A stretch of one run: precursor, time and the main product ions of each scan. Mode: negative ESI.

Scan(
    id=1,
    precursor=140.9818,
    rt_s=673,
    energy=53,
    ms2=[
    (121.5246, 25),
    (91.9916, 52),
    (79.8862, 21),
    (68.9960, 100),
    (68.6344, 25),
    (51.2933, 20)
]
)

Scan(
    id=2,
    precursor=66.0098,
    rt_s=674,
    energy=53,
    ms2=[
    (66.0099, 100)
]
)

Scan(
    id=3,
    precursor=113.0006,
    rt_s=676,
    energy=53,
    ms2=[
    (68.9959, 100)
]
)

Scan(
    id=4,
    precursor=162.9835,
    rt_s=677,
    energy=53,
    ms2=[
    (145.1605, 56),
    (118.9942, 100),
    (91.9894, 89),
    (61.9887, 62)
]
)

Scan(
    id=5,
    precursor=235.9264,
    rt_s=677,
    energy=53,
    ms2=[
    (91.9916, 9),
    (61.9883, 100)
]
)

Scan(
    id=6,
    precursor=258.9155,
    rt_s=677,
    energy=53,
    ms2=[
    (199.8791, 60),
    (159.0122, 47),
    (140.1701, 45),
    (121.8352, 50),
    (117.0105, 55),
    (102.9499, 72),
    (91.9911, 100),
    (87.9259, 80)
]
)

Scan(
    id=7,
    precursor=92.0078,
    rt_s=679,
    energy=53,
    ms2=[
    (83.1948, 100),
    (52.6586, 86),
    (51.2317, 86)
]
)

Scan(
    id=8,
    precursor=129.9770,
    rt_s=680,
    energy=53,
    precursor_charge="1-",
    ms2=[
    (61.9883, 100)
]
)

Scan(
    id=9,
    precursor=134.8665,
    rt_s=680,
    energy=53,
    ms2=[
    (134.8669, 100),
    (95.0022, 2),
    (91.9933, 3),
    (90.9413, 3),
    (64.9631, 2)
]
)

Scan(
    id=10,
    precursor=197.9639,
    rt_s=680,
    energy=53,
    ms2=[
    (112.9873, 5),
    (103.9778, 7),
    (91.9905, 5),
    (68.9960, 36),
    (61.9884, 100)
]
)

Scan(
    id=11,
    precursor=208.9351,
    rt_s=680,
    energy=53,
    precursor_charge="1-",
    ms2=[
    (182.1462, 100),
    (154.9487, 90),
    (131.9143, 92),
    (60.0825, 97)
]
)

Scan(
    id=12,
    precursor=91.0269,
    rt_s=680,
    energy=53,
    ms2=[
    (75.0292, 100),
    (73.9479, 89),
    (69.9914, 96),
    (59.9694, 97),
    (59.9366, 86),
    (56.0783, 85),
    (53.9719, 82)
]
)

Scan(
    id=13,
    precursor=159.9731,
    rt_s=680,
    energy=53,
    ms2=[
    (130.7577, 8),
    (125.8193, 10),
    (124.5325, 9),
    (85.1625, 9),
    (71.0373, 8),
    (67.3926, 8),
    (61.9884, 100),
    (61.5807, 8),
    (55.4654, 8),
    (53.9085, 9)
]
)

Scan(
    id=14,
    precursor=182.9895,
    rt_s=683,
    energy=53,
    ms2=[
    (112.9870, 28),
    (68.9959, 100)
]
)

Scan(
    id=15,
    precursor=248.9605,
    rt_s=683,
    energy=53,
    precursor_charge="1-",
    ms2=[
    (139.1125, 24),
    (112.9872, 100),
    (102.0394, 23),
    (91.9890, 38),
    (68.9960, 30)
]
)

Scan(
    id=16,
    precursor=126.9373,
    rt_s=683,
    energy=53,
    ms2=[
    (103.9618, 10),
    (91.9910, 13),
    (82.9465, 100)
]
)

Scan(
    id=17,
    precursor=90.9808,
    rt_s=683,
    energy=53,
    ms2=[
    (88.0338, 100),
    (80.0367, 66),
    (54.9631, 56),
    (51.6877, 65)
]
)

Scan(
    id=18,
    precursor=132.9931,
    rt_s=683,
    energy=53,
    ms2=[
    (112.9871, 29),
    (91.9913, 12),
    (84.9645, 10),
    (68.9959, 100)
]
)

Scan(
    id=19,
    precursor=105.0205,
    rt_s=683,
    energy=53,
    ms2=[
    (91.9921, 24),
    (85.7950, 20),
    (66.6524, 17),
    (59.0138, 100),
    (58.5158, 18),
    (56.4397, 19)
]
)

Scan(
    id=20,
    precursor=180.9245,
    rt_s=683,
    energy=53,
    ms2=[
    (180.9249, 24),
    (112.9872, 62),
    (91.9930, 51),
    (91.9881, 23),
    (90.0843, 21),
    (83.0256, 100),
    (68.9959, 40)
]
)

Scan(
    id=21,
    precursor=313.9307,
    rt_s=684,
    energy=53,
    ms2=[
    (164.1051, 11),
    (91.9908, 32),
    (73.8857, 11),
    (61.9883, 100)
]
)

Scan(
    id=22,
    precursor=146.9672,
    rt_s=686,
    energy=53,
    ms2=[
    (61.9883, 100)
]
)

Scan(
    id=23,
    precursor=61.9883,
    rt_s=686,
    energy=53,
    ms2=[
    (61.9883, 100)
]
)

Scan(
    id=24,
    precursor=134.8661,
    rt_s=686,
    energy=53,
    ms2=[
    (134.8668, 100),
    (122.0240, 2),
    (82.7127, 2),
    (59.5227, 2),
    (52.0990, 2),
    (51.2518, 2)
]
)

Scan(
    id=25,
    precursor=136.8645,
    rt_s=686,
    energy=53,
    ms2=[
    (136.8641, 100),
    (127.1590, 6),
    (96.8716, 7),
    (93.0359, 17),
    (72.9141, 5)
]
)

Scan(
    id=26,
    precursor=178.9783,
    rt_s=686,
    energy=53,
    ms2=[
    (140.3276, 9),
    (105.2891, 9),
    (101.1721, 9),
    (84.9912, 100),
    (70.6229, 7),
    (69.9148, 9),
    (64.4859, 11),
    (62.9495, 8),
    (60.2216, 10)
]
)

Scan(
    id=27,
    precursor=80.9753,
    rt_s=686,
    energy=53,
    ms2=[
    (64.5713, 100),
    (53.1821, 93),
    (52.4950, 87)
]
)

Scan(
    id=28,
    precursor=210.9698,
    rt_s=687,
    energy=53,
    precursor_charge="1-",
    ms2=[
    (194.9928, 13),
    (91.9900, 17),
    (68.9958, 100),
    (54.9136, 10)
]
)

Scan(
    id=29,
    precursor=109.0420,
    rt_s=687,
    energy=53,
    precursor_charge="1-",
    ms2=[
    (100.3162, 38),
    (91.9930, 100),
    (91.9879, 50),
    (67.0305, 40),
    (64.7542, 36),
    (64.1903, 36),
    (54.7519, 34)
]
)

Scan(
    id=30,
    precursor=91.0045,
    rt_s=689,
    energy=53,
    ms2=[
    (75.9946, 98),
    (73.3145, 100),
    (57.6119, 97),
    (52.7392, 82),
    (52.3763, 87)
]
)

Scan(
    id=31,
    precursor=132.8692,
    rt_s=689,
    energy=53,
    ms2=[
    (132.8693, 100),
    (112.9869, 4),
    (82.6022, 3),
    (68.9959, 25),
    (68.5320, 2)
]
)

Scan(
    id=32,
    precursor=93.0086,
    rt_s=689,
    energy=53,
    ms2=[
    (93.0104, 100),
    (65.0146, 92),
    (61.0786, 39)
]
)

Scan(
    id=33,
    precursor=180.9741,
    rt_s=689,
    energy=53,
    ms2=[
    (112.9869, 52),
    (91.9906, 53),
    (83.0256, 100),
    (78.8773, 23),
    (69.9710, 21),
    (68.9959, 48)
]
)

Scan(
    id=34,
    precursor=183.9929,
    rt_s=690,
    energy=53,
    ms2=[
    (137.9065, 7),
    (122.0407, 6),
    (113.9906, 24),
    (112.9874, 8),
    (78.9344, 5),
    (69.9992, 54),
    (68.9958, 100)
]
)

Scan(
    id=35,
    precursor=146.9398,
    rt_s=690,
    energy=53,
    ms2=[
    (61.9883, 100)
]
)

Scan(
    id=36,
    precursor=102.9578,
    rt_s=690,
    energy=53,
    ms2=[
    (95.0409, 32),
    (91.9909, 100),
    (74.0994, 35),
    (61.9882, 55),
    (59.0137, 83)
]
)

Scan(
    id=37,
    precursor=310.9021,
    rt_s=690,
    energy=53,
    ms2=[
    (274.8813, 100),
    (111.2451, 12),
    (100.6563, 9),
    (91.9912, 33),
    (80.1345, 9),
    (72.4497, 10),
    (66.7092, 9),
    (65.6663, 9)
]
)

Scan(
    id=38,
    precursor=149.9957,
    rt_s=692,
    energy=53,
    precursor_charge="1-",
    ms2=[
    (149.9960, 100),
    (122.9290, 64),
    (99.4297, 56),
    (87.9736, 55),
    (60.7373, 52)
]
)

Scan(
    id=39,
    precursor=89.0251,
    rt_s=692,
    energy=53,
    ms2=[
    (89.0252, 100),
    (83.8267, 7),
    (60.3915, 6),
    (50.1503, 6)
]
)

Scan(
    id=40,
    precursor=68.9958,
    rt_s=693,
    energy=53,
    ms2=[
    (62.0242, 100),
    (61.6163, 96),
    (59.8675, 99),
    (58.4407, 88),
    (55.5605, 99),
    (53.6400, 96)
]
)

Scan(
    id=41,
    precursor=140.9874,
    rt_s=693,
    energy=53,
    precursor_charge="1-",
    ms2=[
    (123.0927, 31),
    (100.1942, 27),
    (91.9882, 29),
    (85.4783, 30),
    (68.9959, 100),
    (56.8457, 25)
]
)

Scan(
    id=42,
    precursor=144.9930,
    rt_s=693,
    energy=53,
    ms2=[
    (142.1110, 13),
    (115.9221, 19),
    (100.9055, 17),
    (98.9731, 100),
    (96.9776, 22),
    (80.9964, 69),
    (78.9661, 74)
]
)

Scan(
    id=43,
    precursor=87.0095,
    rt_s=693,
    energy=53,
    ms2=[
    (87.0095, 100),
    (82.9283, 84),
    (72.9904, 73),
    (63.0804, 77),
    (56.0559, 71)
]
)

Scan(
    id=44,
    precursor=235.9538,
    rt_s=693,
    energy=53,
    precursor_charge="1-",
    ms2=[
    (61.9884, 100)
]
)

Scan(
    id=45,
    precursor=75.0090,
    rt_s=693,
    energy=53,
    ms2=[
    (75.0090, 100),
    (71.5354, 3),
    (70.5629, 3),
    (67.4647, 3),
    (64.8303, 3),
    (62.3062, 3),
    (58.4940, 4),
    (57.0863, 3),
    (57.0666, 4),
    (56.6427, 3),
    (56.4104, 3),
    (54.4450, 3),
    (53.0481, 3),
    (52.6771, 3)
]
)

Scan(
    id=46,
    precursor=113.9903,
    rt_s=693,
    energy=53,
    ms2=[
    (69.9993, 100),
    (68.9960, 91),
    (68.2832, 21)
]
)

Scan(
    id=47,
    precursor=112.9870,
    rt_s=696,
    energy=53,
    ms2=[
    (68.9959, 100)
]
)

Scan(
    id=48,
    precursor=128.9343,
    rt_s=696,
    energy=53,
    ms2=[
    (101.6571, 14),
    (100.9058, 14),
    (95.1174, 16),
    (84.9437, 100),
    (67.4893, 12),
    (60.2985, 15),
    (59.4074, 14),
    (58.5427, 16),
    (55.5778, 13),
    (51.7508, 12)
]
)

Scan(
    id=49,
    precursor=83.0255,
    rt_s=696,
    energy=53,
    ms2=[
    (83.0256, 100),
    (58.8492, 7)
]
)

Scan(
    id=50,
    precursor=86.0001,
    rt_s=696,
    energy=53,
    ms2=[
    (86.0002, 100),
    (56.6975, 12),
    (54.4040, 11)
]
)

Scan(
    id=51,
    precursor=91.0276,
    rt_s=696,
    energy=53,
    ms2=[
    (88.6693, 100),
    (88.5750, 83),
    (66.1709, 76),
    (64.8854, 77),
    (61.8785, 80),
    (60.1239, 82),
    (53.9106, 75)
]
)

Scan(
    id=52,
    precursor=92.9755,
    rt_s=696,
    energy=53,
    ms2=[
    (65.0145, 100),
    (64.9438, 51),
    (64.0066, 73)
]
)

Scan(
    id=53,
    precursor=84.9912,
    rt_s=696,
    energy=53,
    ms2=[
    (84.9911, 100),
    (57.0277, 15)
]
)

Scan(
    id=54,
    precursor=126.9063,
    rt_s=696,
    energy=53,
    ms2=[
    (126.9064, 100),
    (91.9906, 8),
    (82.9856, 5),
    (82.9466, 63)
]
)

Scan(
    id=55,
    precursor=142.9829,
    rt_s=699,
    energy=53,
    ms2=[
    (141.2056, 58),
    (132.1994, 59),
    (115.8557, 64),
    (80.7658, 52),
    (76.9707, 100),
    (76.9598, 64),
    (61.8426, 60),
    (54.2592, 60),
    (53.4398, 60)
]
)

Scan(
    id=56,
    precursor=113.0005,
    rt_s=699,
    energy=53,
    ms2=[
    (68.9959, 100)
]
)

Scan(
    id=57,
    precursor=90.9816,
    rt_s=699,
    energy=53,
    ms2=[
    (57.3742, 100),
    (54.1602, 100),
    (52.9410, 91)
]
)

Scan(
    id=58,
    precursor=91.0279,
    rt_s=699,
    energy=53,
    ms2=[
    (84.8168, 100),
    (52.1594, 89)
]
)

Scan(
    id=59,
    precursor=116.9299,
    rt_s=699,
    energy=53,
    ms2=[
    (116.9301, 74),
    (99.9269, 100),
    (91.9899, 42),
    (86.7172, 17),
    (79.7934, 14),
    (77.2426, 14),
    (74.2801, 15),
    (64.2435, 15),
    (63.3406, 14),
    (62.3543, 13),
    (58.2029, 15),
    (53.8485, 13),
    (52.1207, 13)
]
)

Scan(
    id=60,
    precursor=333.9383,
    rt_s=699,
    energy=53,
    ms2=[
    (94.9598, 11),
    (70.9897, 10),
    (61.9885, 100),
    (54.0635, 10)
]
)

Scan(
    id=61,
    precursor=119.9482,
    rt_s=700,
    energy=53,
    ms2=[
    (97.9634, 13),
    (72.0307, 11),
    (62.9489, 10),
    (61.9883, 100)
]
)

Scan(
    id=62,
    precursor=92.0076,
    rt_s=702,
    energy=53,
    ms2=[
    (88.8693, 100),
    (61.1951, 79)
]
)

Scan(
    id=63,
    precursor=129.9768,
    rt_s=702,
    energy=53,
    ms2=[
    (61.9883, 100)
]
)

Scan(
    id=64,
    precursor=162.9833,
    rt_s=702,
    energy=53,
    ms2=[
    (142.0572, 26),
    (118.9938, 64),
    (91.9910, 100),
    (54.0299, 18)
]
)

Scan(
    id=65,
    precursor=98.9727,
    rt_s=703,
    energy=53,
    ms2=[
    (98.9730, 49),
    (96.9774, 35),
    (78.9660, 100)
]
)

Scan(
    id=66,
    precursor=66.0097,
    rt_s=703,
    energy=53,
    ms2=[
    (66.0098, 100),
    (53.3770, 2)
]
)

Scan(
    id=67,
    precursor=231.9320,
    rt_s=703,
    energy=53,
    ms2=[
    (99.9268, 85),
    (91.9903, 100),
    (83.1571, 50),
    (72.7707, 50),
    (61.9884, 64),
    (55.7745, 48)
]
)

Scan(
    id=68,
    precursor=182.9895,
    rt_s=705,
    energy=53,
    ms2=[
    (112.9871, 26),
    (68.9958, 100)
]
)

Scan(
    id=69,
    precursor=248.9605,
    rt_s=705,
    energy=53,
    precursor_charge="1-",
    ms2=[
    (139.0489, 27),
    (112.9871, 100),
    (91.9924, 39),
    (68.9958, 35),
    (56.0289, 22)
]
)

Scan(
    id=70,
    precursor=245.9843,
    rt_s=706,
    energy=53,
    ms2=[
    (61.9884, 100)
]
)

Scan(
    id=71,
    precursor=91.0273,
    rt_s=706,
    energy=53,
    ms2=[
    (84.2839, 98),
    (74.9301, 90),
    (58.8643, 100),
    (53.7957, 91),
    (52.5370, 93)
]
)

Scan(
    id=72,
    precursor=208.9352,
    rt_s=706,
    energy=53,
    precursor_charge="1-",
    ms2=[
    (161.8727, 66),
    (151.7725, 76),
    (147.5881, 79),
    (129.4777, 80),
    (110.5800, 73),
    (90.8531, 72),
    (75.6545, 65),
    (68.9962, 100),
    (56.7235, 70),
    (55.2377, 68),
    (52.4850, 62),
    (52.1447, 61)
]
)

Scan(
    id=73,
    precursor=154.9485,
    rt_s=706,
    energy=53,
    ms2=[
    (154.9491, 100),
    (101.6843, 19),
    (91.9903, 39),
    (76.9704, 20),
    (73.7073, 18),
    (55.6475, 18),
    (55.2755, 18)
]
)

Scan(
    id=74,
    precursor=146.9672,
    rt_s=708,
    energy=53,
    ms2=[
    (61.9884, 100)
]
)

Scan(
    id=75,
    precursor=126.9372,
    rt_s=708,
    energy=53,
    ms2=[
    (86.0179, 9),
    (82.9466, 100),
    (73.9962, 9)
]
)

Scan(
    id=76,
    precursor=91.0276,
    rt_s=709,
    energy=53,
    ms2=[
    (89.4949, 88),
    (80.3852, 100),
    (80.2122, 84),
    (75.3104, 87),
    (63.8812, 77),
    (56.1777, 77)
]
)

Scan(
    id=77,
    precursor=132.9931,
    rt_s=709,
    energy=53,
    ms2=[
    (112.9871, 12),
    (68.9958, 100),
    (66.9745, 8),
    (55.9566, 7)
]
)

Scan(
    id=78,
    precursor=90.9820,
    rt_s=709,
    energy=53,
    ms2=[
    (86.0438, 100),
    (66.8755, 85),
    (52.6771, 81)
]
)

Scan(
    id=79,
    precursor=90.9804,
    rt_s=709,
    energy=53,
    ms2=[
    (78.2488, 100),
    (62.0368, 100),
    (54.7788, 86)
]
)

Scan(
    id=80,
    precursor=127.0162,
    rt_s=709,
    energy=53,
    ms2=[
    (114.9587, 9),
    (108.6405, 9),
    (82.9466, 100),
    (80.7850, 9),
    (76.7607, 9),
    (72.1164, 9),
    (56.3419, 8)
]
)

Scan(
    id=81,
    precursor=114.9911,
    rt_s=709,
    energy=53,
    ms2=[
    (86.5191, 54),
    (79.6011, 42),
    (73.8168, 43),
    (72.5849, 40),
    (68.9959, 100),
    (59.5332, 36),
    (56.6204, 36),
    (54.3617, 36)
]
)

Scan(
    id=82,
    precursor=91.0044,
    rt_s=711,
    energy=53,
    ms2=[
    (87.5086, 100),
    (63.0368, 99)
]
)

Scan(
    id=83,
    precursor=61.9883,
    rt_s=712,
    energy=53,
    ms2=[
    (61.9884, 100)
]
)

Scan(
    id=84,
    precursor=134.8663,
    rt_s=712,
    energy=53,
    ms2=[
    (134.8668, 100),
    (112.9624, 2),
    (89.0250, 3),
    (51.9573, 2)
]
)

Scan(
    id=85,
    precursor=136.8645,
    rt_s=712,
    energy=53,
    ms2=[
    (136.8642, 100),
    (93.0355, 31),
    (91.9902, 12),
    (81.9022, 6)
]
)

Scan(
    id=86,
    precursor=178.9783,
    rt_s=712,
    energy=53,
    ms2=[
    (163.1961, 11),
    (159.1597, 10),
    (131.8643, 11),
    (84.9912, 100),
    (54.9158, 9),
    (51.0764, 8)
]
)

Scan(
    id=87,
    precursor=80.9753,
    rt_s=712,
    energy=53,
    ms2=[
    (53.9078, 100)
]
)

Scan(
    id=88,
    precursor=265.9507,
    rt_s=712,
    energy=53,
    ms2=[
    (181.9646, 11),
    (107.0339, 12),
    (91.9904, 16),
    (78.0164, 10),
    (61.9884, 100),
    (52.9782, 9)
]
)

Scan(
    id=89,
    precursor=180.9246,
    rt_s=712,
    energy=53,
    ms2=[
    (112.9873, 51),
    (91.9922, 27),
    (83.0257, 100),
    (68.9957, 29)
]
)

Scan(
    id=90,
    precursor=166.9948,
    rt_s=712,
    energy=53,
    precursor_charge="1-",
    ms2=[
    (91.9906, 35),
    (87.9395, 29),
    (69.0095, 33),
    (68.9958, 100)
]
)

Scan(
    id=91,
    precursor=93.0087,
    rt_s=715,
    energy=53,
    ms2=[
    (93.0105, 100),
    (80.9692, 41),
    (65.0146, 47),
    (64.0069, 42)
]
)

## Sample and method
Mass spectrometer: Thermo Q Exactive Orbitrap
Run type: blank
Project: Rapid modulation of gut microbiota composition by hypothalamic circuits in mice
